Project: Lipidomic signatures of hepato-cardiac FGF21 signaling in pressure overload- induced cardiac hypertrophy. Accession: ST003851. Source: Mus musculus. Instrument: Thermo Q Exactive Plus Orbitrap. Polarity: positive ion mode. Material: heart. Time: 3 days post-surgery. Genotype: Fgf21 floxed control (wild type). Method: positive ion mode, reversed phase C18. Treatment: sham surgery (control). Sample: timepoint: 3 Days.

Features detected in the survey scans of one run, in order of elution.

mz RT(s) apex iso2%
275.277 887 2.4e5 -
1463.976 887 2.2e5 -
546.400 887 2.1e5 -
881.761 887 2.1e5 -
625.632 887 2.0e5 -
290.159 887 1.7e5 -
183.101 887 1.7e5 -
838.749 889 2.0e5 -
267.158 889 1.5e5 -
864.765 891 1.0e6 -
906.812 891 4.8e5 -
665.513 891 4.0e5 -
664.659 893 1.8e6 -
890.780 893 9.7e5 -
673.518 893 9.2e5 -
838.691 893 5.0e5 -
884.769 893 4.8e5 -
856.737 893 4.8e5 -
863.752 893 4.0e5 -
682.540 893 2.0e5 -
786.600 893 1.8e5 -
334.185 893 1.0e5 -
864.707 896 1.4e6 -
932.827 896 1.0e6 -
958.842 896 8.7e5 -
750.660 896 8.6e5 -
547.471 896 8.2e5 -
960.858 896 6.6e5 -
1397.947 896 5.4e5 -
946.842 896 3.6e5 -
794.644 896 3.4e5 -
972.857 896 3.0e5 -
906.752 896 2.8e5 -
904.796 896 2.7e5 -
830.721 896 2.3e5 -
984.857 896 2.3e5 -
228.195 896 1.6e5 -
364.232 896 1.2e5 -
1008.801 898 1.5e6 -
1414.973 898 8.2e5 -
1483.029 898 5.4e5 -
871.737 898 2.4e5 -
1496.033 900 1.9e6 -
890.722 900 1.7e6 -
1058.816 900 9.6e5 -
888.764 900 9.6e5 -
1043.760 900 9.3e5 -
1084.832 900 9.1e5 -
862.748 900 7.4e5 -
866.780 900 6.8e5 -
1112.859 900 6.7e5 -
833.472 900 6.4e5 -
941.718 900 5.7e5 -
851.482 900 4.6e5 -
850.498 900 4.0e5 -
891.704 900 2.7e5 -
419.315 900 2.1e5 -
782.568 900 1.3e5 -
892.795 902 1.1e6 -
634.539 902 9.7e5 -
916.715 902 8.0e5 -
914.779 902 4.8e5 -
962.872 902 3.6e5 -
807.573 902 3.3e5 -
874.725 902 2.6e5 -
992.745 904 1.8e6 -
1499.990 904 1.8e6 -
780.707 904 1.6e6 -
983.782 904 9.0e5 -
1027.850 904 9.0e5 -
754.691 904 5.6e5 -
822.755 904 5.2e5 -
918.811 904 5.0e5 -
651.523 904 5.0e5 -
551.502 904 2.3e5 -
988.887 904 1.5e5 -
1033.795 906 1.5e6 -
848.770 906 1.1e6 -
980.769 906 9.3e5 -
587.503 906 4.8e5 -
754.649 906 4.7e5 -
878.722 906 3.8e5 -
802.690 906 3.0e5 -
986.873 906 2.4e5 -
675.535 906 2.2e5 -
975.876 906 1.5e5 -
874.785 908 1.2e6 -
651.535 908 4.4e5 -
908.827 908 2.7e5 -
487.392 908 2.6e5 -
948.858 908 2.1e5 -
516.332 908 1.7e5 -
937.861 908 1.6e5 -
704.515 908 1.6e5 -
374.341 908 1.4e5 -
900.801 910 1.6e6 -
1060.832 910 1.2e6 -
1416.988 910 8.2e5 -
872.768 910 6.4e5 -
574.491 910 6.1e5 -
